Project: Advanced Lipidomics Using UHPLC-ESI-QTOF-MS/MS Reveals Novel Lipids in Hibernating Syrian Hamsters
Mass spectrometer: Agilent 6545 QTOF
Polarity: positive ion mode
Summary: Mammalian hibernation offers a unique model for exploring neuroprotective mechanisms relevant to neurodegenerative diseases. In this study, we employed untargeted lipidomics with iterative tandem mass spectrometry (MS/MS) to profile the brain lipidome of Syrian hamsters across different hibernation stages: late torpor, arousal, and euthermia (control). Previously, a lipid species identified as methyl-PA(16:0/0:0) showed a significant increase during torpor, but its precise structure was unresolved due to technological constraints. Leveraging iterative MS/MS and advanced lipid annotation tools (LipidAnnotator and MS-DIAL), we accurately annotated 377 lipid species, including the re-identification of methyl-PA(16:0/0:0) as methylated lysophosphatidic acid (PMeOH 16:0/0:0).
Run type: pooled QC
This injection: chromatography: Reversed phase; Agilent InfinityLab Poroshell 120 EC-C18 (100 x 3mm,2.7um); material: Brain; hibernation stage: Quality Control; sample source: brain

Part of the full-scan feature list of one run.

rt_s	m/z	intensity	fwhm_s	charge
54	298.178	2.1e3	5	-
54	318.276	1.9e3	4	-
54	439.209	1.7e3	7	-
54	453.189	1.5e3	10	-
54	367.268	1.1e3	10	-
54	463.280	1.0e3	10	-
54	171.153	7.4e2	17	-
55	161.128	3.2e3	20	-
55	429.204	2.6e3	7	-
55	120.091	2.3e3	193	-
55	433.271	1.5e3	7	1
55	435.178	1.4e3	9	-
55	413.173	1.0e3	11	-
55	449.264	9.8e2	11	1
55	335.223	9.7e2	13	-
55	397.223	8.2e2	7	-
55	357.205	7.9e2	11	-
56	485.358	8.4e3	4	1
56	243.183	3.8e3	3	-
56	421.199	3.0e3	7	1
56	437.194	2.8e3	6	1
56	365.232	2.1e3	9	-
56	417.275	1.6e3	8	1
56	397.178	1.4e3	7	-
56	481.290	1.4e3	10	1
56	425.265	1.2e3	6	-
56	427.189	1.2e3	6	-
56	391.246	1.1e3	6	-
56	341.211	9.3e2	13	-
56	302.196	8.8e2	6	-
56	443.343	8.0e2	56	-
56	416.265	7.8e2	6	-
57	457.290	1.8e3	9	1
57	447.285	1.5e3	9	1
57	419.184	1.4e3	9	-
57	381.227	1.2e3	9	-
57	399.192	9.8e2	9	-
57	405.225	9.6e2	20	-
57	409.269	7.4e2	10	-
58	130.097	3.5e3	28	-
58	445.233	3.0e3	3	-
58	423.214	1.5e3	10	-
58	363.217	1.1e3	7	-
58	347.221	9.1e2	16	-
59	148.097	7.6e3	164	-
59	439.280	1.8e3	7	1
59	158.092	1.8e3	23	-
59	455.275	1.8e3	6	-
59	558.422	1.1e3	11	1
59	359.220	9.6e2	16	-
59	371.223	9.1e2	11	-
60	423.285	1.6e3	7	-
60	202.217	9.8e2	6	-
60	435.281	9.6e2	21	-
61	188.175	8.0e2	20	-
62	147.113	1.4e3	52	-
62	111.074	1.0e3	8	-
62	252.123	9.9e2	72	-
62	584.336	7.6e2	15	-
63	189.160	2.5e3	20	1
63	202.885	1.0e3	46	-
64	489.296	7.6e3	4	1
64	281.138	5.1e3	4	-
64	453.167	4.6e3	4	1
64	135.080	3.7e3	4	-
64	460.269	3.1e3	4	-
64	397.201	1.5e3	4	-
64	488.301	1.4e3	4	-
64	562.337	1.2e3	3	-
64	107.086	7.8e2	5	-
64	309.130	7.7e2	37	-
65	524.277	1.9e3	11	1
65	467.395	9.2e2	4	-
66	400.269	1.4e3	7	-
67	130.087	2.6e3	53	-
67	449.264	1.1e3	6	-
67	451.316	8.1e2	19	-
67	560.333	7.9e2	10	-
68	300.199	8.4e3	4	2
68	327.232	8.3e3	10	1
68	383.199	2.8e3	7	1
68	419.776	1.5e3	4	-
68	410.289	7.3e2	5	-
69	200.175	1.4e3	16	-
69	295.226	9.4e2	11	-
70	500.277	1.8e3	9	-
70	367.225	1.6e3	12	-
70	144.927	1.3e3	74	-
70	427.315	9.0e2	19	1
70	400.292	8.1e2	76	-
70	478.320	7.8e2	5	-
70	424.271	7.7e2	12	-
72	449.301	3.3e3	11	1
72	481.411	3.1e3	5	-
72	423.358	1.3e3	4	-
72	111.075	1.2e3	35	-
72	355.226	1.0e3	9	-
72	340.235	9.4e2	5	-
72	429.207	9.2e2	8	-
72	554.344	9.2e2	10	1
72	408.275	7.9e2	6	-
73	433.306	6.0e3	8	1
73	339.232	2.4e3	11	-
73	357.242	2.3e3	7	1
73	465.296	2.1e3	16	-
73	180.904	1.9e3	44	-
73	413.210	1.6e3	10	-
73	538.350	1.3e3	5	-
74	425.301	4.8e3	8	1
74	401.348	2.5e3	4	-
74	373.236	1.7e3	19	-
74	397.235	1.5e3	12	-
74	389.209	1.3e3	8	-
74	240.232	1.3e3	4	-
74	368.278	1.1e3	6	-
74	405.204	1.1e3	19	-
74	329.268	1.0e3	8	-
75	304.300	7.5e3	10	-
75	303.232	5.8e3	12	1
75	409.306	3.1e3	7	1
75	343.225	1.9e3	6	-
75	384.277	1.9e3	6	-
75	389.230	1.6e3	13	-
75	399.316	1.3e3	56	-
75	359.199	1.2e3	9	-
75	404.319	1.1e3	14	-
75	301.219	1.0e3	18	-
75	478.294	9.7e2	5	-
75	512.298	7.8e2	12	-
76	384.773	5.7e3	5	2
76	223.064	4.1e3	4	-
76	331.227	2.2e3	7	1
76	499.374	1.4e3	5	-
76	388.312	8.1e2	6	-
76	250.190	7.9e2	4	-
76	211.144	7.3e2	126	-
77	230.248	4.1e3	4	1
77	441.296	3.1e3	21	1
77	401.280	2.4e3	10	1
77	333.243	2.2e3	9	1
77	315.232	1.9e3	8	-
77	233.154	1.3e3	5	-
77	250.144	1.2e3	158	-
78	403.317	3.2e3	12	-
78	294.206	3.1e3	7	1
78	221.117	1.5e3	14	-
78	335.232	1.0e3	5	-
78	367.245	9.8e2	12	-
78	345.264	9.1e2	9	-
79	392.278	9.2e2	6	-
79	434.207	7.4e2	4	-
80	495.427	8.3e3	4	1
80	437.373	2.8e3	4	-
80	391.270	2.1e3	4	-
80	316.285	1.3e3	5	-
80	374.335	7.8e2	9	-
80	371.223	7.2e2	38	-
81	349.237	2.9e3	10	1
81	431.290	1.7e3	19	-
81	142.948	1.5e3	73	-
81	417.274	9.3e2	9	-
82	491.231	1.5e3	4	-
82	258.181	9.8e2	154	-
82	279.232	9.3e2	10	-
82	297.243	8.9e2	7	-
82	355.295	8.3e2	10	-
82	140.002	8.0e2	45	-
83	377.278	1.1e3	8	-
83	393.274	7.8e2	6	-
85	407.290	3.0e3	18	1
85	414.321	1.5e3	6	-
85	316.234	1.5e3	51	-
85	415.322	9.3e2	10	-
86	453.343	6.7e3	295	-
86	319.226	1.2e3	6	-
87	417.285	6.7e3	6	1
87	475.338	4.9e3	6	1
88	194.118	7.9e3	209	-
88	288.253	1.5e3	5	-
88	439.268	1.1e3	6	-
89	343.226	2.9e3	4	-
89	359.221	1.2e3	6	-
89	365.207	9.2e2	4	-
89	346.307	7.7e2	5	-
90	713.422	8.5e3	5	1
90	357.215	2.4e3	4	-
90	122.054	7.7e2	68	-
90	471.321	7.3e2	5	-
91	256.300	1.2e3	5	-
92	331.263	1.2e3	15	-
92	429.290	8.6e2	28	-
93	304.289	7.7e3	4	-
93	164.930	3.8e3	91	-
93	336.310	1.3e3	5	-
93	362.289	9.8e2	14	-
94	424.363	2.1e3	69	1
94	380.337	1.7e3	10	1
94	130.097	1.5e3	6	-
94	469.394	1.0e3	9	-
94	279.158	7.8e2	11	-
